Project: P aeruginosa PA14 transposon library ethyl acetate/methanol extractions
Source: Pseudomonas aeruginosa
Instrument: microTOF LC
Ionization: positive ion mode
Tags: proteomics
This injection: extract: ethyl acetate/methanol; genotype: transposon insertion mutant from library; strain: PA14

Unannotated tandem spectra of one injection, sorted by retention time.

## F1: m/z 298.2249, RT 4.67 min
117.059   19
133.083   14
145.053   19
146.056   37
155.070   14
158.065   50
159.070   908
160.073   178
161.076   41
168.895   25
169.078   16
170.065   13
172.077   999
173.083   128
174.079   13
176.078   17
182.101   11
183.065   75
184.077   147
185.078   43
186.092   82
187.101   13
198.092   67
199.099   90
200.105   25
210.092   92
211.098   60
212.110   29
214.122   24
224.114   30
226.126   20
242.154   20
295.891   18
296.199   204

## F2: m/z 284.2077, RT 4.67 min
131.142   93
145.064   72
146.058   165
158.057   105
159.070   510
166.172   72
168.076   114
169.102   99
172.078   288
173.085   114
174.062   231
175.063   414
176.070   90
184.077   507
185.087   720
186.057   999
187.063   159
188.076   192
189.069   108
198.085   393
199.100   150
200.081   93
201.087   60
202.079   216
205.199   105
212.106   81
214.093   87
249.969   75

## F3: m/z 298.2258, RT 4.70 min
83.086   21
116.061   27
130.066   44
145.053   20
146.053   22
158.060   63
159.070   999
160.069   131
161.080   22
162.057   25
168.084   36
172.078   977
173.086   225
175.067   28
177.042   27
183.070   25
184.079   164
185.087   80
186.093   83
188.067   39
188.861   21
196.077   38
197.086   50
198.095   124
199.099   59
200.102   52
201.092   19
209.080   34
210.094   21
211.100   73
212.112   80
220.789   29
224.110   29
225.116   34
226.106   21
296.202   157

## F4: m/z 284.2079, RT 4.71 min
106.067   68
143.074   53
146.063   270
147.070   47
159.070   366
160.074   61
168.084   34
172.083   39
173.085   59
174.054   181
175.063   293
176.076   42
183.065   42
184.079   244
185.088   85
186.057   999
188.071   107
189.078   31
197.081   32
198.093   54
199.064   49
200.068   173
201.092   75
202.088   110
214.124   41
230.121   42
240.142   53

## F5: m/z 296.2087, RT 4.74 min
81.071   54
144.052   57
145.056   48
146.064   73
158.061   126
159.069   999
160.071   220
166.066   52
172.078   992
173.083   121
176.078   40
177.044   92
182.127   46
183.069   402
184.076   720
185.081   400
186.093   75
194.095   107
196.074   312
197.086   285
198.095   398
199.091   42
200.109   65
210.093   689
211.097   203
212.105   222
224.108   220
225.114   50
226.121   82
235.002   50
237.117   48
238.110   50
253.144   63

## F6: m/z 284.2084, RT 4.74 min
128.065   77
130.057   70
146.061   176
148.074   43
156.091   74
159.068   404
161.052   61
168.076   133
169.094   65
172.077   180
173.046   56
174.054   167
175.066   820
176.074   138
183.074   63
184.077   999
185.083   214
186.058   988
187.064   167
188.072   338
189.077   131
200.073   115
201.084   54
202.083   86
203.105   50
214.088   61
215.134   47
245.175   68
276.914   88

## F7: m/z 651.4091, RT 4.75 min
69.074   48
71.053   55
85.026   83
95.085   64
110.116   76
111.054   71
115.077   62
133.062   48
135.120   216
147.064   55
151.075   48
153.056   51
153.128   999
154.137   83
171.073   117
171.139   928
172.145   85
184.076   58
189.074   67
208.896   81
211.095   67
239.092   175
257.105   101
286.188   53
293.127   110
297.711   87
298.228   97
325.189   71
341.270   90

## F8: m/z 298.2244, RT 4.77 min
68.013   23
130.064   42
145.041   39
146.064   32
156.084   26
159.069   523
160.073   28
168.085   24
172.076   284
173.083   122
175.073   33
183.068   77
184.076   244
185.084   150
186.087   126
192.066   28
194.104   40
196.083   37
198.093   34
199.098   34
200.104   59
210.090   63
210.160   20
211.098   34
224.108   24
228.134   27
292.052   27
296.198   220
298.221   999

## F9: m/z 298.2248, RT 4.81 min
144.075   90
156.075   96
158.057   63
159.067   814
160.075   73
172.072   236
173.083   262
177.044   80
181.079   76
183.074   73
183.891   43
184.079   999
185.082   608
186.099   80
198.095   206
199.095   83
210.090   219
211.104   103
258.241   80
282.179   110
296.197   173

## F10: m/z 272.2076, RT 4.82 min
83.092   348
159.070   808
168.068   269
172.078   281
173.088   269
184.082   303
185.079   999
186.070   314
187.093   269
197.135   236
198.085   326
210.993   247
270.187   898
270.328   213

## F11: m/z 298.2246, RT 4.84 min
122.839   64
145.051   143
158.058   74
158.201   101
159.067   893
160.078   59
168.081   129
169.086   52
172.076   416
173.084   84
174.088   57
183.069   106
184.075   999
185.088   690
186.092   388
197.085   109
198.088   245
199.100   64
210.095   99
211.094   124
212.096   49
242.150   74
251.109   54
253.103   52
253.215   54
277.774   101
281.719   69
282.061   57
296.202   156

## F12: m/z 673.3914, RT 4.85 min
85.026   32
86.099   34
111.048   60
129.055   28
153.127   22
169.051   50
171.069   32
173.013   29
193.124   24
209.025   38
211.131   138
212.133   27
245.045   42
275.103   29
286.177   30
288.121   30
308.174   30
315.109   389
316.111   74
317.100   21
333.132   31
357.195   42
381.267   689
382.268   59
391.147   31
409.100   26
423.275   25
464.277   22
503.249   296
504.242   66
510.322   30
527.321   124
528.330   51
543.297   27
550.154   27
673.381   999

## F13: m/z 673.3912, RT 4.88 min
83.092   80
90.981   63
156.004   42
156.083   50
168.043   61
169.049   86
171.140   120
185.012   44
207.021   74
211.132   240
245.025   69
245.105   50
256.084   63
286.177   76
301.131   40
315.105   890
315.196   111
316.109   86
333.116   105
334.194   61
357.194   246
358.185   53
363.146   57
365.144   50
381.259   871
382.264   328
399.245   59
477.752   67
503.247   242
527.320   440
528.331   67
529.318   46
536.130   63
669.428   40
670.408   42
673.382   999

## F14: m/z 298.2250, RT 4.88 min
124.015   37
130.067   29
136.935   60
158.057   34
159.069   590
160.071   77
161.068   25
168.087   60
172.077   618
173.081   58
174.091   34
177.036   47
182.110   32
183.070   32
184.077   999
185.084   424
186.093   202
187.091   79
188.102   30
194.104   36
197.081   29
198.098   67
199.100   36
200.109   28
210.093   36
212.133   37
226.122   37
239.124   29

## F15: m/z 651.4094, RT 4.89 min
85.033   72
109.102   40
111.041   36
111.118   44
113.059   44
124.989   55
129.062   53
135.119   283
136.123   49
143.105   46
153.059   75
153.128   999
154.130   71
163.146   41
171.066   43
171.138   677
172.139   111
173.793   33
175.073   37
176.155   43
189.148   53
201.075   34
203.077   50
213.072   36
236.176   47
239.088   136
240.091   28
257.110   40
275.110   72
281.184   52
293.117   56
299.187   50
322.207   36
403.178   30
410.159   49
458.144   33

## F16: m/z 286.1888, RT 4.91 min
130.064   23
131.076   33
146.065   154
147.071   26
158.065   20
160.075   29
172.075   25
174.057   146
175.065   552
176.070   49
185.081   20
186.057   999
187.058   209
188.073   302
188.829   25
189.079   88
190.084   42
192.066   21
199.067   42
200.072   82
201.079   48
202.091   82
214.094   50
216.097   28
229.107   27
273.129   42

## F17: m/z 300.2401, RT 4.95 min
85.032   19
120.050   15
145.056   24
146.056   19
158.057   20
159.070   437
160.073   58
161.076   23
167.069   22
168.080   105
170.060   19
172.077   410
173.084   98
174.083   18
176.070   15
184.077   661
185.083   408
186.093   114
188.099   16
198.094   70
200.131   12
214.130   19
228.143   31
229.146   18
242.140   13
248.028   30
253.915   16
265.088   15
298.218   999
298.360   15

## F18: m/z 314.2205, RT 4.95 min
130.067   54
146.065   127
147.067   40
154.091   54
157.064   38
159.071   517
160.075   212
162.054   67
172.079   432
173.083   119
174.056   141
175.064   635
176.070   49
177.137   43
183.066   60
184.073   90
185.083   52
186.086   127
187.090   42
188.073   217
189.074   40
190.075   40
192.066   36
198.094   112
201.114   56
212.109   60
214.086   49
216.097   74
225.111   67
228.134   36
245.102   67
258.128   36
272.182   52
294.191   47
311.240   40
312.232   999

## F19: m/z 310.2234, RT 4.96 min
144.075   99
153.127   103
154.067   157
157.088   113
159.067   963
160.082   103
168.093   113
172.075   999
173.085   180
174.062   131
183.071   144
184.078   846
185.091   153
186.085   256
188.070   261
196.080   144
197.085   135
198.087   261
199.099   135
200.118   76
210.086   342
211.095   274
212.096   247
214.087   144
224.127   99
226.116   94
245.098   81
271.205   103
293.175   189
301.374   86
301.961   135

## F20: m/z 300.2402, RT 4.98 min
120.036   15
131.064   13
145.056   12
146.055   13
157.080   17
159.069   233
160.070   62
161.076   38
167.069   13
168.078   62
169.083   36
171.014   14
172.078   263
173.077   24
177.103   17
184.078   543
185.083   292
186.086   41
192.066   15
196.124   12
198.090   104
199.096   34
200.099   23
212.095   16
223.821   13
228.104   16
298.219   999

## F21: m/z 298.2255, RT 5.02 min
106.057   14
129.142   15
130.067   29
145.052   15
148.034   20
158.062   46
159.069   740
160.075   122
168.081   116
169.087   60
172.075   411
173.082   88
175.064   15
180.081   17
183.079   28
183.948   14
184.077   999
185.083   717
186.091   219
187.096   15
198.093   147
199.097   62
200.105   24
212.111   17
214.119   13
226.127   32
275.790   17
293.796   13

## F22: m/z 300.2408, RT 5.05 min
159.070   999
160.074   149
161.081   25
168.081   74
172.077   445
173.081   126
174.087   51
184.081   358
185.082   183
186.094   110
187.092   46
198.090   31
199.090   36
256.169   27
269.705   26
298.217   844

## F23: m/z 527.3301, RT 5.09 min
169.039   161
183.108   129
187.060   94
205.080   121
211.129   901
212.138   110
249.073   102
253.133   98
269.119   90
281.055   125
331.147   118
357.193   674
358.186   145
381.259   999
382.271   78
385.243   98
423.248   114
434.150   102

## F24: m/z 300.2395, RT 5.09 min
145.056   70
158.064   93
159.066   307
160.071   65
168.080   73
172.073   483
173.079   98
184.077   289
185.086   136
186.088   81
188.058   101
198.102   53
199.090   86
203.022   76
228.133   65
235.089   50
257.064   60
262.127   50
263.108   86
290.854   63
298.219   999

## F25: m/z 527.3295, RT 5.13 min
70.068   107
98.975   76
135.084   73
169.048   73
170.057   88
170.998   59
187.061   85
203.095   82
211.133   999
212.133   183
245.105   65
247.215   96
277.041   68
300.124   90
316.351   130
323.145   76
329.178   65
357.189   672
358.193   96
360.154   65
381.261   276
382.270   96
391.197   71
525.335   79
525.788   54

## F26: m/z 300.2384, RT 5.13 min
147.074   120
158.057   179
159.070   772
160.066   203
173.080   197
184.073   359
185.083   317
186.097   143
187.098   167
188.977   162
199.100   191
215.133   179
242.150   156
260.973   185
262.210   251
273.973   114
298.217   999

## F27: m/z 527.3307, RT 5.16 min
169.049   152
171.140   178
201.003   115
211.135   900
254.038   110
260.161   173
275.252   141
292.237   99
305.127   131
313.231   131
357.188   999
358.198   267
359.236   99
371.162   146
381.265   806
382.254   99
383.258   105
481.452   136

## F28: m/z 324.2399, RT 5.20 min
143.074   36
144.052   29
146.067   30
159.069   112
160.077   151
172.079   432
173.084   91
181.087   27
182.096   53
183.066   29
184.077   343
185.087   125
186.088   213
190.040   26
196.071   30
198.093   362
199.102   82
200.115   55
210.095   56
211.112   29
214.125   21
225.111   56
226.142   36
238.130   58
254.157   40
270.188   34
296.184   36
324.236   999

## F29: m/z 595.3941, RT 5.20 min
156.083   697
168.862   674
199.100   720
216.107   441
230.122   441
246.114   697
261.169   627
300.136   581
301.140   767
302.138   650
316.216   883
317.248   441
319.227   860
332.169   558
334.719   999
509.258   650
567.423   465
586.239   488

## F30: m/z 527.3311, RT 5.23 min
71.047   24
85.032   23
161.157   24
169.046   55
171.131   19
172.058   19
177.018   19
182.996   17
185.098   17
187.055   128
189.004   21
203.099   22
204.032   20
211.130   551
212.136   44
222.041   17
229.145   57
239.055   21
245.106   24
263.036   16
273.224   18
281.130   19
297.073   25
313.139   19
325.142   24
355.218   16
357.190   699
358.184   77
359.189   38
381.263   999
382.264   142
383.250   33
409.164   48
415.240   27
423.270   28
436.292   16

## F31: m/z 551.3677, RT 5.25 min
112.044   187
168.010   125
186.105   137
216.097   156
218.088   243
272.219   169
308.173   125
357.172   181
379.168   999
425.231   156
444.183   206
548.107   137
548.525   119

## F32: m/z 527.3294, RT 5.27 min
119.137   67
169.051   98
183.117   48
187.063   181
203.023   50
209.089   93
211.133   632
212.105   48
245.035   74
260.160   48
284.174   52
285.121   64
287.127   88
357.190   830
358.193   107
363.270   50
381.258   999
382.248   165
415.235   76
433.235   50
463.741   57

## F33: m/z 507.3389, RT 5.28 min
70.078   64
95.094   53
107.087   72
111.122   128
135.120   372
153.128   999
154.120   117
163.146   69
165.934   82
171.139   236
172.145   120
285.789   56
315.196   66
437.438   125
455.799   50

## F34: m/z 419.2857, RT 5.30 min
185.098   469
198.130   621
248.038   439
250.968   515
272.109   348
286.997   348
289.013   651
293.131   394
303.003   318
307.020   999
315.197   333
318.999   318
347.184   288
378.977   348
417.186   424

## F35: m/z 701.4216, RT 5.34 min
86.035   84
153.056   69
154.060   57
177.005   69
183.006   59
187.060   52
211.131   101
220.024   50
239.152   111
241.110   63
253.125   54
315.103   655
316.112   90
317.118   44
333.120   253
334.125   50
335.116   69
339.166   65
357.183   75
358.194   73
368.906   73
401.197   46
408.405   44
409.293   999
410.300   341
411.317   52
478.492   50
503.249   316
504.250   105
505.236   52
531.281   155
532.286   65
555.359   170
556.358   92
557.364   44
697.533   59

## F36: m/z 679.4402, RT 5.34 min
85.027   91
103.037   57
109.102   55
111.081   181
125.132   88
129.057   218
135.118   203
147.073   88
153.054   111
153.128   722
154.133   195
161.133   54
163.151   410
171.072   75
171.142   576
172.144   114
181.160   999
182.158   67
183.061   98
189.157   60
199.170   836
200.175   59
213.073   129
217.181   156
221.074   63
231.084   60
239.093   168
257.099   70
275.113   138
276.120   59
293.127   135
294.137   72
340.176   63
351.282   57
387.309   70
479.147   73

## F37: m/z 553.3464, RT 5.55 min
166.090   153
169.055   116
183.152   216
187.063   133
211.134   817
212.130   62
239.163   91
307.134   79
357.186   469
358.190   166
364.206   116
407.279   999
408.288   245
409.298   240
527.295   95

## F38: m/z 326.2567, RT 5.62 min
95.082   259
159.067   550
160.077   448
172.083   432
184.075   999
185.083   338
186.095   527
237.117   181
241.099   165
247.125   157
255.145   189
264.040   244
283.261   228
323.248   291

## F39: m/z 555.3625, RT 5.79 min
169.053   53
187.061   205
211.132   345
239.159   117
240.168   60
245.035   51
291.169   62
343.203   68
357.188   281
358.188   40
385.215   111
386.220   45
409.295   496
410.295   77
411.295   68
451.305   40
505.767   47
555.357   999

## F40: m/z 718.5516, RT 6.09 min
95.079   108
135.114   125
239.238   304
240.239   179
247.236   87
265.254   112
267.272   158
305.906   96
385.169   96
414.261   92
437.198   117
457.816   221
575.138   54
577.527   999
578.521   300
581.602   83
659.290   246
